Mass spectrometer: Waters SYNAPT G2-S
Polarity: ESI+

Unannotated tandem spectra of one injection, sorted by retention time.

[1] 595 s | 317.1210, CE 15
317.123; 999,
301.928; 352,
231.086; 264,
258.075; 253,
190.119; 252,
145.079; 242,
233.058; 242,
260.101; 220,
184.887; 209,
247.134; 209,
179.086; 187,
236.141; 176,
250.954; 176,
275.319; 176,
221.182; 165,
266.867; 165,
282.879; 154

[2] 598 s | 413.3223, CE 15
413.323; 999,
337.360; 51,
138.888; 46,
365.867; 36,
134.109; 34,
167.015; 33,
343.941; 32,
398.936; 32,
320.046; 31,
218.838; 29,
394.266; 29,
296.804; 27,
274.001; 25,
289.214; 24,
337.399; 24,
354.889; 24,
387.022; 24,
319.880; 23,
205.893; 22,
401.011; 22,
196.080; 22,
280.923; 22,
145.029; 20,
343.828; 20,
207.126; 20,
294.116; 20,
308.167; 20,
132.056; 20

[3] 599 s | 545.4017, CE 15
545.398; 999,
459.269; 240,
216.840; 160,
320.045; 160,
122.926; 144,
397.302; 144,
282.102; 140,
226.950; 134,
302.220; 131,
222.908; 102,
186.869; 99,
339.026; 89,
365.691; 89,
265.099; 83,
284.999; 83,
252.958; 73,
487.440; 73,
174.902; 70,
185.888; 64,
229.042; 64,
318.969; 64,
506.453; 64,
154.969; 61,
158.967; 61,
218.834; 61,
362.763; 61,
504.345; 61,
506.587; 61

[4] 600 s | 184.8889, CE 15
160.099; 999,
172.101; 999,
118.069; 812,
131.060; 437

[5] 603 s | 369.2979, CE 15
369.297; 999,
179.080; 608,
187.037; 440,
281.072; 414,
325.203; 401,
114.094; 337,
230.755; 337,
324.334; 324,
141.102; 298,
311.076; 259,
234.833; 246,
283.877; 246,
259.056; 220,
283.267; 220,
352.374; 220,
195.098; 194,
244.069; 194,
251.088; 194,
313.164; 194,
327.102; 194

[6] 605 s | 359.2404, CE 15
359.240; 999,
214.047; 96,
272.827; 90,
244.151; 86,
161.186; 76,
354.101; 76,
293.331; 73,
333.238; 73,
288.215; 68,
166.933; 66,
163.205; 60,
215.062; 59,
312.243; 54,
215.252; 52,
259.107; 51,
178.143; 49,
252.103; 49,
185.057; 48,
278.166; 45,
244.096; 43,
279.257; 43,
303.151; 43,
207.114; 42,
190.134; 40,
210.123; 40,
217.102; 40,
300.853; 40,
347.311; 40

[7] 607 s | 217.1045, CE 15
217.105; 999,
106.068; 491,
143.074; 441,
123.051; 315,
148.087; 315,
160.087; 299,
117.069; 290,
140.083; 277,
202.072; 277,
138.086; 239,
163.035; 202,
179.072; 202,
204.080; 189

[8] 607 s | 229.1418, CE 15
117.043; 999,
190.134; 924,
140.061; 830,
229.143; 732,
132.081; 641,
175.121; 528,
133.063; 415,
130.076; 321,
229.139; 320,
120.859; 313,
160.073; 302,
147.103; 283,
170.140; 283,
174.124; 264,
190.154; 264

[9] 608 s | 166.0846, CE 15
128.060; 999,
149.073; 659,
166.086; 559,
134.091; 539,
126.043; 519,
152.059; 480,
148.084; 440,
154.063; 400,
127.086; 358,
124.089; 300

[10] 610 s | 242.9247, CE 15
184.934; 999,
149.105; 754,
175.137; 736,
202.081; 631,
146.088; 594,
181.198; 576,
157.893; 561,
157.079; 543,
105.928; 508,
206.871; 508,
118.854; 473,
159.056; 473,
234.017; 473,
202.097; 456,
221.858; 438,
103.126; 421,
175.072; 421,
231.795; 421,
107.890; 403,
209.240; 403,
193.191; 386,
183.005; 368,
195.042; 368,
228.097; 367,
105.048; 333,
171.911; 333,
133.089; 315,
201.113; 315

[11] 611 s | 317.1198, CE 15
317.124; 999,
247.283; 526,
204.987; 293,
144.056; 284,
184.805; 215,
138.019; 207,
156.158; 207,
257.808; 198,
136.090; 181,
242.130; 172,
313.029; 172,
104.049; 164,
106.065; 155,
218.143; 146,
143.087; 138,
184.891; 138

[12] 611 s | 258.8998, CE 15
202.095; 999,
221.102; 907,
199.124; 529,
229.104; 529,
221.162; 472,
202.091; 447,
188.054; 359,
162.127; 321

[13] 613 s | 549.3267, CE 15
252.745; 999,
367.745; 721,
210.998; 688,
546.044; 666,
542.376; 633,
238.900; 599,
460.979; 599,
475.768; 599,
410.660; 588,
203.187; 577,
327.067; 577,
521.493; 577,
303.971; 566,
485.776; 522,
477.340; 488,
425.132; 455,
240.044; 444,
504.221; 433,
479.474; 422,
501.792; 422,
298.342; 411,
508.334; 400,
529.339; 400,
278.969; 377,
304.061; 377,
327.984; 377,
417.916; 377,
464.562; 377

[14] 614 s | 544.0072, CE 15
458.394; 999,
158.963; 512,
185.886; 512,
211.783; 499,
261.998; 487,
348.067; 487,
183.843; 475,
330.023; 462,
337.924; 450,
355.899; 437,
256.142; 387,
533.347; 387,
541.061; 375,
218.839; 362,
429.243; 350,
237.806; 337,
106.952; 312,
415.944; 300,
474.433; 300,
412.759; 287,
288.080; 287,
224.860; 275,
256.883; 262,
429.034; 262,
268.934; 250,
322.861; 250,
350.809; 250,
200.860; 237

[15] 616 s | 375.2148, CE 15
307.152; 999,
292.209; 856,
302.191; 785,
375.216; 761,
123.118; 476,
195.005; 476,
136.110; 452,
311.125; 452,
222.911; 449,
250.125; 428

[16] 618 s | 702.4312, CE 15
702.427; 999,
702.441; 526,
606.442; 215,
226.953; 200,
426.869; 165,
306.685; 161,
588.856; 157,
463.175; 136,
112.897; 132,
667.309; 132,
672.430; 132,
416.921; 125,
445.316; 122,
512.794; 122,
562.488; 118,
378.739; 115,
484.991; 115,
371.697; 111,
697.146; 111,
587.939; 107,
353.885; 104,
460.313; 104,
532.882; 104,
533.762; 104,
174.809; 100,
434.147; 100,
527.375; 100,
232.045; 100

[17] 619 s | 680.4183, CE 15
680.418; 999,
122.925; 96,
610.966; 79,
455.524; 67,
631.932; 67,
663.052; 64,
490.408; 62,
477.015; 60,
636.898; 57,
284.880; 57,
575.359; 57,
650.411; 53,
581.067; 52,
599.402; 52,
617.791; 52,
622.420; 50,
650.435; 50,
625.321; 48,
455.319; 45,
623.609; 45,
636.879; 45,
216.838; 43,
520.749; 43,
653.047; 43,
539.897; 41,
226.943; 40,
258.899; 40,
512.714; 40

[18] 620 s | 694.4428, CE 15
659.421; 999,
360.847; 704,
650.906; 688,
601.275; 655,
478.551; 622,
411.360; 606,
256.725; 573,
202.260; 557,
499.367; 540,
550.367; 508,
557.116; 508,
551.981; 491,
452.170; 475,
628.902; 442,
136.082; 426,
278.218; 426,
526.705; 426,
628.407; 426,
300.811; 393,
288.858; 377,
408.499; 377,
326.058; 360,
436.372; 360,
483.170; 360,
201.149; 344,
307.030; 328,
340.999; 328,
658.900; 328

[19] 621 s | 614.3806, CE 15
614.378; 999,
375.922; 80,
122.924; 65,
584.379; 60,
437.702; 59,
521.604; 57,
292.134; 54,
364.094; 54,
399.772; 54,
268.189; 53,
306.306; 53,
575.874; 53,
554.457; 52,
428.704; 50,
588.437; 50,
360.228; 49,
226.749; 48,
501.444; 48,
545.189; 48,
545.906; 48,
612.668; 48,
358.273; 47,
186.992; 46,
222.031; 46,
511.230; 46,
584.799; 46,
593.729; 46,
604.914; 46

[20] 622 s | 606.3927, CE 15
606.400; 999,
606.385; 713,
517.538; 130,
530.931; 85,
370.008; 75,
192.019; 73,
457.332; 73,
562.433; 72,
569.086; 64,
502.148; 62,
284.915; 60,
437.340; 60,
575.910; 60,
591.568; 56,
454.750; 55,
540.858; 55,
573.762; 55,
495.847; 53,
580.250; 53,
353.363; 51,
392.465; 51,
265.259; 49,
438.090; 49,
477.263; 49,
490.065; 47,
595.474; 47,
470.365; 45,
584.483; 45

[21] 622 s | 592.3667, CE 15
592.366; 999,
562.369; 196,
480.812; 91,
314.348; 82,
462.327; 46,
184.891; 42,
435.190; 41,
285.135; 38,
372.000; 37,
450.032; 37,
477.043; 37,
520.202; 37,
308.181; 36,
554.209; 36,
135.975; 34,
486.961; 34,
559.660; 34,
270.238; 33,
344.978; 32,
390.852; 32,
384.775; 30,
389.293; 30,
394.112; 30,
232.965; 29,
404.854; 29,
410.741; 29,
472.016; 29,
410.467; 28

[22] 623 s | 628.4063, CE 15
628.407; 999,
513.232; 312,
360.330; 249,
184.790; 205,
324.327; 196,
256.893; 187,
232.812; 178,
465.052; 169,
508.546; 169,
286.824; 160,
360.793; 160,
378.730; 160,
353.714; 151,
193.087; 142,
285.081; 142,
492.482; 142,
520.712; 142,
182.901; 134,
289.100; 134,
355.831; 134,
470.736; 134,
492.818; 134

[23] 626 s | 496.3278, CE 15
496.328; 999,
234.803; 82,
155.871; 73,
244.221; 72,
316.974; 69,
248.308; 64,
307.692; 64,
429.121; 59,
458.367; 59,
351.392; 58,
365.901; 58,
372.257; 56,
446.672; 56,
304.768; 55,
491.341; 55,
463.333; 52,
255.253; 50,
342.301; 49,
213.015; 47,
367.977; 47,
169.117; 46,
116.019; 45,
102.117; 44,
327.998; 44,
349.651; 44,
448.534; 44,
177.169; 43,
191.883; 43

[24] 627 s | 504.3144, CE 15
359.073; 999,
217.833; 959,
443.002; 879,
245.029; 799,
446.188; 759,
474.432; 579,
497.590; 579,
256.022; 559,
343.896; 539,
253.249; 519,
340.020; 519,
378.690; 519,
310.840; 480,
338.314; 480,
425.402; 480,
255.053; 460,
300.955; 460,
504.316; 460,
154.971; 440,
160.881; 440,
331.909; 440,
415.107; 420,
418.179; 420,
310.792; 380,
454.197; 380,
290.096; 340,
306.380; 340,
489.324; 340

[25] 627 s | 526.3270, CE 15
305.800; 999,
371.122; 805,
523.114; 790,
285.050; 641,
189.986; 626,
256.905; 597,
464.401; 581,
284.202; 492,
375.070; 462,
489.124; 447,
273.163; 418,
184.891; 400,
173.154; 388,
413.265; 388,
469.958; 358,
191.025; 328,
469.342; 328,
200.862; 313,
227.028; 298,
279.804; 298,
371.393; 298,
210.943; 283,
455.333; 283,
256.983; 268,
363.136; 268,
398.229; 253,
298.229; 224,
298.350; 224

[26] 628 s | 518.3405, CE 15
107.955; 999,
385.817; 822,
493.121; 587,
434.219; 558,
202.881; 529,
249.027; 440,
378.338; 440,
403.130; 440,
214.913; 411,
235.896; 411

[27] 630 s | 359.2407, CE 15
359.246; 999,
119.087; 200,
224.038; 177,
224.026; 159,
348.264; 150,
270.902; 105,
199.841; 100,
250.793; 100,
332.414; 100,
267.721; 95,
127.948; 91,
286.157; 91,
102.094; 86,
216.118; 82,
276.346; 82,
336.956; 81,
194.191; 73,
197.135; 73,
265.228; 73,
316.184; 73,
287.855; 68,
145.153; 64,
287.922; 64,
307.047; 64

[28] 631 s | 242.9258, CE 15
128.064; 999,
148.085; 458,
214.138; 458,
159.105; 402,
133.078; 318,
117.047; 305,
180.079; 291,
187.100; 291,
201.116; 278,
109.876; 273,
139.086; 264,
171.219; 264,
160.112; 263,
106.067; 250,
171.099; 250,
205.080; 250,
224.101; 208,
124.084; 194

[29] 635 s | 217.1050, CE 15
217.102; 999,
120.077; 869,
162.126; 608,
147.120; 586,
131.076; 564,
128.063; 492,
180.120; 478,
217.109; 478,
177.105; 431,
178.134; 430,
135.091; 413,
161.109; 413,
143.072; 326,
159.079; 326,
159.102; 326,
161.081; 326,
175.110; 326,
175.088; 304,
177.056; 304

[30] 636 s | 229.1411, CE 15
147.091; 999,
134.076; 716,
187.121; 694,
159.095; 666,
120.080; 659,
148.087; 638,
186.099; 611,
185.096; 575,
158.892; 519,
172.087; 472,
124.086; 444,
189.109; 416

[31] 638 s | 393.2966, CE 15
358.810; 999,
185.780; 765,
293.919; 726,
129.889; 675,
352.948; 636,
366.725; 636,
231.988; 558,
320.665; 532,
362.245; 532,
284.127; 493,
307.359; 480,
340.921; 480,
166.106; 467,
253.894; 454,
302.190; 454,
363.203; 454,
251.812; 441,
322.905; 428,
353.224; 428,
304.958; 415,
222.974; 389,
295.784; 376,
385.948; 376,
301.123; 363,
120.940; 350,
311.665; 350,
387.188; 350,
295.858; 337

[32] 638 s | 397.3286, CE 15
397.330; 999,
352.203; 394,
240.096; 369,
122.086; 356,
251.215; 280,
391.233; 254,
353.310; 241,
336.995; 203,
369.104; 203,
180.120; 202,
149.053; 191,
166.998; 191,
243.118; 191,
358.325; 178

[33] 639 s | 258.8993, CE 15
179.106; 999,
161.112; 849,
161.084; 724,
174.105; 699,
144.080; 674,
158.080; 674,
220.149; 674,
133.091; 649,
232.181; 649,
187.118; 624,
204.141; 599,
160.112; 500,
245.165; 500,
133.076; 475,
158.069; 475,
227.866; 475,
119.085; 465,
136.087; 450,
217.121; 450

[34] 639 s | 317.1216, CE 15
317.121; 999,
148.114; 353,
166.068; 284,
221.148; 181,
199.135; 172,
223.186; 164,
190.976; 155,
229.147; 138,
300.973; 138,
167.072; 127

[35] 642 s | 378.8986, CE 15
337.238; 999,
112.891; 617,
106.952; 543,
213.785; 485,
185.048; 455,
377.203; 441,
171.062; 426,
253.089; 426,
329.713; 411,
219.883; 382,
157.076; 367,
356.848; 323,
105.034; 294,
273.926; 279,
291.104; 279,
318.153; 279,
195.003; 235,
292.336; 235,
314.960; 235,
303.125; 220,
344.759; 220,
228.125; 206

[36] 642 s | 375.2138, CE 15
180.083; 999,
320.175; 999,
280.760; 628,
121.087; 599,
180.885; 599,
298.719; 599,
218.125; 542,
360.702; 542,
321.149; 485,
180.102; 457,
224.024; 457,
318.166; 457,
260.167; 428,
375.215; 428,
224.032; 400,
344.908; 400

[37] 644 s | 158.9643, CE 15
118.064; 999,
119.073; 547,
122.068; 547,
134.076; 447,
100.074; 320,
145.077; 302,
147.079; 283,
152.046; 283

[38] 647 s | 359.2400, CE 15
359.238; 999,
359.245; 648,
105.073; 135,
269.300; 131,
314.207; 128,
145.102; 101,
266.974; 86,
313.188; 86,
159.115; 78,
301.739; 71,
326.965; 71,
242.129; 64

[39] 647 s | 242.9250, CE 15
185.083; 999,
185.075; 929,
161.067; 695,
215.121; 481,
189.108; 428,
228.172; 407,
107.088; 374,
124.086; 374,
123.092; 357,
135.106; 339,
188.107; 339,
184.074; 303,
191.050; 303,
197.075; 250

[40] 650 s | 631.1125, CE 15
631.113; 999,
558.558; 42,
623.647; 42,
616.207; 40,
580.393; 39,
282.159; 37,
491.793; 37,
421.486; 35,
496.053; 35,
176.083; 34,
505.205; 33,
582.765; 32,
419.810; 31,
257.099; 30,
582.960; 29,
122.927; 27,
280.903; 26,
624.802; 26,
216.840; 25,
335.364; 24,
544.733; 24,
559.445; 24,
409.137; 23,
535.975; 23,
429.954; 22,
529.644; 22,
206.888; 21,
498.355; 21

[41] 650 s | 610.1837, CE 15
355.070; 999,
266.998; 628,
281.052; 491,
221.082; 291,
356.070; 281,
221.088; 252,
400.983; 249,
357.069; 204,
282.052; 120,
147.066; 116,
326.965; 114,
283.048; 110,
250.967; 87,
401.982; 80,
610.177; 77,
328.962; 71,
268.003; 61,
267.997; 60,
599.429; 49,
357.058; 47,
358.064; 47,
265.017; 46,
268.998; 45,
207.032; 43,
415.036; 42,
222.086; 41,
402.977; 39,
148.071; 38

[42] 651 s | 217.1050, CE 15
158.192; 999,
199.097; 593,
174.127; 542,
200.120; 457,
172.101; 440,
200.099; 440,
202.112; 440,
159.093; 423,
170.072; 423,
174.099; 372,
109.012; 339,
202.074; 339,
115.973; 288,
144.086; 288,
175.123; 288,
202.081; 285,
149.106; 271,
122.920; 254,
143.075; 254,
146.086; 254,
157.868; 254,
176.124; 254,
160.077; 237

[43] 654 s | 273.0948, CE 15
208.180; 999,
247.825; 847,
271.122; 738,
123.077; 736,
187.168; 716,
146.086; 695,
227.154; 695,
201.064; 673,
193.096; 652,
221.172; 652,
230.071; 608,
153.903; 586,
221.932; 586,
120.082; 565,
162.949; 565,
268.247; 565,
247.203; 543,
233.123; 521,
196.870; 500,
254.987; 500,
175.092; 499,
149.930; 478,
111.993; 434,
244.242; 434,
240.053; 431,
150.108; 413,
241.817; 413,
139.974; 391

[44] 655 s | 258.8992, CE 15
164.146; 999,
161.086; 808,
172.110; 638,
173.216; 624,
208.826; 583,
202.155; 513,
130.065; 486,
159.095; 375,
201.114; 361,
166.984; 359,
168.070; 347,
120.080; 319,
106.063; 291,
220.097; 278,
103.994; 264,
123.944; 264,
150.093; 264,
107.954; 236,
149.095; 236,
133.076; 222,
110.075; 208,
160.084; 208,
160.114; 208,
208.856; 208,
213.025; 208,
228.098; 208,
152.088; 194,
198.043; 194

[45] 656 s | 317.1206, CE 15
317.119; 999,
199.137; 471,
230.187; 293,
294.953; 243,
138.847; 207,
115.002; 185,
128.063; 164,
182.083; 150,
261.078; 128,
130.964; 107

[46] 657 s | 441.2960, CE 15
441.298; 999,
168.178; 797,
204.233; 629,
329.737; 598,
316.274; 545,
309.775; 524,
370.139; 514,
239.766; 492,
248.811; 492,
359.152; 472,
420.299; 461,
373.173; 440,
222.862; 430,
431.219; 419,
327.251; 398,
122.075; 388,
135.945; 367,
439.729; 356,
252.830; 346,
370.055; 314,
170.091; 313,
435.022; 293,
142.884; 283,
158.168; 283,
272.330; 283,
314.837; 272,
337.021; 272,
372.289; 272

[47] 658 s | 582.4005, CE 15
582.398; 999,
158.963; 98,
247.739; 87,
499.118; 85,
546.407; 85,
444.874; 74,
517.238; 70,
337.860; 68,
412.700; 68,
506.292; 66,
234.806; 59,
281.117; 59,
474.441; 59,
227.170; 57,
184.959; 52,
446.215; 50,
384.093; 48,
411.449; 48,
475.207; 48,
112.895; 47,
158.958; 45,
322.023; 44,
400.164; 44,
159.062; 39,
280.930; 39,
323.918; 39,
378.915; 39,
174.942; 39

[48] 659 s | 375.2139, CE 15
126.972; 999,
122.926; 943,
255.229; 855,
343.098; 855,
335.133; 825,
342.973; 796,
274.044; 648,
340.093; 648,
316.196; 589,
358.345; 530,
210.115; 471

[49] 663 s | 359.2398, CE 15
359.241; 999,
233.171; 62,
120.987; 54,
273.040; 49,
316.145; 36,
315.377; 31,
119.087; 30,
294.036; 30,
104.990; 27,
129.072; 27,
318.274; 25,
100.067; 24,
210.125; 22,
317.214; 22

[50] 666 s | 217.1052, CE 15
116.062; 999,
161.092; 890,
201.151; 717,
217.105; 630,
108.064; 586,
136.114; 543,
185.102; 521,
134.073; 500,
107.038; 478,
135.091; 413,
146.916; 413,
173.104; 348,
189.109; 348,
143.166; 344,
152.098; 344,
137.055; 304,
147.998; 304

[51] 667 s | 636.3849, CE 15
437.492; 999,
470.103; 828,
158.966; 670,
492.853; 644,
417.305; 618,
543.118; 565,
496.187; 526,
554.371; 488,
368.183; 486,
500.441; 486,
255.236; 473,
235.138; 460,
524.672; 421,
547.685; 421,
463.398; 355,
184.790; 342,
533.349; 289,
375.134; 276,
466.198; 276,
122.927; 250,
293.732; 250,
436.048; 250,
114.893; 237,
343.359; 223,
569.315; 223,
607.413; 223,
231.194; 197,
304.869; 197
